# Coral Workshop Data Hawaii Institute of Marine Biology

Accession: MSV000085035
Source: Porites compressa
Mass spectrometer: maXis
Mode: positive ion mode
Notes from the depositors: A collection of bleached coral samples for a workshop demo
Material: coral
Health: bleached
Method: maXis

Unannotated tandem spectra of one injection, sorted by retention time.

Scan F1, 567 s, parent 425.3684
idx | mass | RelativeIntensity
:-: | :-: | :-:
1 | 181.1238 | 91
2 | 185.0742 | 80
3 | 199.0891 | 87
4 | 222.9076 | 53
5 | 223.9051 | 80
6 | 240.9291 | 55
7 | 254.1476 | 58
8 | 265.1464 | 62
9 | 300.8854 | 100
10 | 312.8813 | 84
11 | 338.9236 | 56
12 | 355.0560 | 73
13 | 355.1573 | 84
14 | 359.1553 | 47
15 | 402.8588 | 40
16 | 423.2424 | 76

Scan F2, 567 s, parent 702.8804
idx | mass | RelativeIntensity
:-: | :-: | :-:
1 | 158.9640 | 25
2 | 183.1381 | 9
3 | 226.9521 | 100
4 | 227.9494 | 11
5 | 239.1808 | 11
6 | 263.1411 | 10
7 | 294.9421 | 18
8 | 295.9281 | 9
9 | 304.1183 | 10
10 | 362.9288 | 42
11 | 383.8589 | 14
12 | 389.2978 | 9
13 | 431.3135 | 12
14 | 444.3095 | 12
15 | 498.8177 | 15
16 | 514.8842 | 10
17 | 520.3629 | 10
18 | 531.2650 | 11
19 | 544.0147 | 10
20 | 625.5733 | 10
21 | 699.5886 | 9
22 | 700.5806 | 11

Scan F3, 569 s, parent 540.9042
idx | mass | RelativeIntensity
:-: | :-: | :-:
1 | 121.0987 | 22
2 | 135.0020 | 18
3 | 183.1002 | 12
4 | 200.9528 | 100
5 | 200.9972 | 6
6 | 201.9661 | 13
7 | 202.9827 | 12
8 | 211.0775 | 8
9 | 225.9434 | 15
10 | 226.9466 | 27
11 | 234.9061 | 14
12 | 242.9408 | 6
13 | 270.9868 | 16
14 | 271.2078 | 10
15 | 282.3083 | 12
16 | 312.8773 | 9
17 | 339.1649 | 12
18 | 371.1565 | 12
19 | 493.5638 | 13
20 | 497.2892 | 9
21 | 538.5884 | 20
22 | 539.2988 | 12

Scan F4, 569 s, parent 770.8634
idx | mass | RelativeIntensity
:-: | :-: | :-:
1 | 132.0951 | 18
2 | 184.0736 | 53
3 | 185.0778 | 17
4 | 226.9516 | 100
5 | 227.9546 | 21
6 | 259.2040 | 16
7 | 294.9397 | 22
8 | 300.9126 | 19
9 | 361.1754 | 17
10 | 362.9272 | 64
11 | 363.9373 | 17
12 | 364.9256 | 16
13 | 413.2541 | 26
14 | 430.9142 | 37
15 | 441.2560 | 17
16 | 505.1755 | 18
17 | 577.3505 | 16
18 | 701.5313 | 17
19 | 711.4761 | 16
20 | 719.4823 | 17
21 | 767.5649 | 25
22 | 768.5953 | 17

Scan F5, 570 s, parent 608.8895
idx | mass | RelativeIntensity
:-: | :-: | :-:
1 | 161.1224 | 12
2 | 173.1276 | 17
3 | 183.0622 | 12
4 | 197.9837 | 18
5 | 200.9512 | 100
6 | 226.9545 | 32
7 | 229.1934 | 16
8 | 251.1135 | 15
9 | 270.9802 | 13
10 | 276.2715 | 13
11 | 277.2085 | 14
12 | 301.1643 | 15
13 | 322.1652 | 33
14 | 335.2687 | 23
15 | 336.9198 | 18
16 | 337.2869 | 12
17 | 363.8615 | 12
18 | 407.3359 | 17
19 | 494.3240 | 14
20 | 576.3507 | 22
21 | 606.4327 | 32
22 | 607.2703 | 15

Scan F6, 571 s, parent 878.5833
idx | mass | RelativeIntensity
:-: | :-: | :-:
1 | 176.0309 | 9
2 | 184.0735 | 100
3 | 185.0764 | 14
4 | 200.9465 | 7
5 | 273.8758 | 7
6 | 362.9300 | 17
7 | 404.9091 | 15
8 | 448.9313 | 7
9 | 452.5185 | 7
10 | 474.2846 | 8
11 | 555.8872 | 7
12 | 559.9298 | 8
13 | 640.8136 | 9
14 | 695.5145 | 11
15 | 697.7942 | 8
16 | 712.7724 | 7
17 | 716.7789 | 9
18 | 718.8477 | 12
19 | 764.8076 | 8
20 | 796.5456 | 8
21 | 821.5140 | 8
22 | 878.5709 | 27

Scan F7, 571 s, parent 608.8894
idx | mass | RelativeIntensity
:-: | :-: | :-:
1 | 129.9856 | 12
2 | 135.0055 | 12
3 | 158.9651 | 12
4 | 171.0056 | 11
5 | 200.9514 | 100
6 | 226.9563 | 22
7 | 268.9415 | 12
8 | 270.9830 | 13
9 | 276.1617 | 18
10 | 322.1652 | 34
11 | 323.1659 | 14
12 | 336.9386 | 17
13 | 362.9327 | 12
14 | 370.0878 | 15
15 | 371.1797 | 12
16 | 416.2861 | 13
17 | 434.2787 | 14
18 | 488.4135 | 14
19 | 551.3871 | 12
20 | 605.4534 | 12
21 | 606.4127 | 12
22 | 606.4626 | 12

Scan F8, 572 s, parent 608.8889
idx | mass | RelativeIntensity
:-: | :-: | :-:
1 | 123.1221 | 14
2 | 158.9586 | 16
3 | 200.9520 | 100
4 | 201.9664 | 12
5 | 202.9546 | 12
6 | 205.2006 | 19
7 | 226.9539 | 31
8 | 227.9584 | 21
9 | 242.9423 | 15
10 | 251.1677 | 13
11 | 268.9339 | 13
12 | 270.9798 | 22
13 | 276.1597 | 12
14 | 323.1690 | 17
15 | 324.1650 | 16
16 | 336.9278 | 37
17 | 340.2217 | 12
18 | 356.8732 | 16
19 | 606.4357 | 13
20 | 606.8060 | 13
21 | 606.8992 | 12
22 | 607.2964 | 18

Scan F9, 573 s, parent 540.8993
idx | mass | RelativeIntensity
:-: | :-: | :-:
1 | 158.9677 | 13
2 | 159.9679 | 10
3 | 173.1673 | 12
4 | 178.1098 | 13
5 | 200.9534 | 100
6 | 215.9515 | 16
7 | 226.9499 | 14
8 | 226.9769 | 16
9 | 239.9539 | 12
10 | 251.1582 | 18
11 | 299.1273 | 15
12 | 324.3800 | 11
13 | 337.9642 | 11
14 | 362.9329 | 12
15 | 402.9546 | 13
16 | 405.2309 | 11
17 | 413.2627 | 10
18 | 420.8669 | 14
19 | 507.2268 | 11
20 | 538.5931 | 12
21 | 539.2764 | 14
22 | 539.3596 | 11

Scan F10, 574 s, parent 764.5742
idx | mass | RelativeIntensity
:-: | :-: | :-:
1 | 146.9848 | 11
2 | 158.9663 | 12
3 | 184.0749 | 100
4 | 186.0851 | 10
5 | 200.9561 | 27
6 | 226.9520 | 34
7 | 229.2488 | 12
8 | 265.9566 | 10
9 | 293.0485 | 12
10 | 294.9423 | 10
11 | 354.9163 | 10
12 | 404.9340 | 10
13 | 425.2214 | 10
14 | 481.3726 | 12
15 | 517.8770 | 10
16 | 520.8341 | 10
17 | 536.3079 | 10
18 | 544.2365 | 10
19 | 559.8491 | 15
20 | 579.9113 | 10
21 | 705.4893 | 19
22 | 705.5692 | 13

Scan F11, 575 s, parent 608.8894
idx | mass | RelativeIntensity
:-: | :-: | :-:
1 | 135.0048 | 12
2 | 158.9623 | 10
3 | 200.9531 | 100
4 | 201.9530 | 12
5 | 226.9565 | 12
6 | 235.1347 | 8
7 | 263.1759 | 9
8 | 270.9790 | 10
9 | 271.0502 | 11
10 | 336.9263 | 16
11 | 338.9667 | 9
12 | 360.8885 | 10
13 | 365.2371 | 11
14 | 446.9089 | 17
15 | 454.1448 | 8
16 | 473.2615 | 11
17 | 488.8307 | 9
18 | 491.8847 | 9
19 | 580.7692 | 9
20 | 605.8785 | 11
21 | 606.3884 | 10
22 | 607.3637 | 10

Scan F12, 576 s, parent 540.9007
idx | mass | RelativeIntensity
:-: | :-: | :-:
1 | 135.0021 | 13
2 | 165.0566 | 10
3 | 174.9471 | 10
4 | 185.9846 | 11
5 | 200.9518 | 100
6 | 204.9237 | 13
7 | 226.9704 | 12
8 | 227.0903 | 10
9 | 230.9211 | 10
10 | 256.2612 | 11
11 | 270.8733 | 14
12 | 270.9847 | 10
13 | 286.3012 | 10
14 | 287.3224 | 10
15 | 336.9179 | 10
16 | 367.2137 | 16
17 | 471.3152 | 10
18 | 524.8065 | 11
19 | 538.3328 | 15
20 | 538.6011 | 18
21 | 539.3307 | 13
22 | 539.3783 | 16
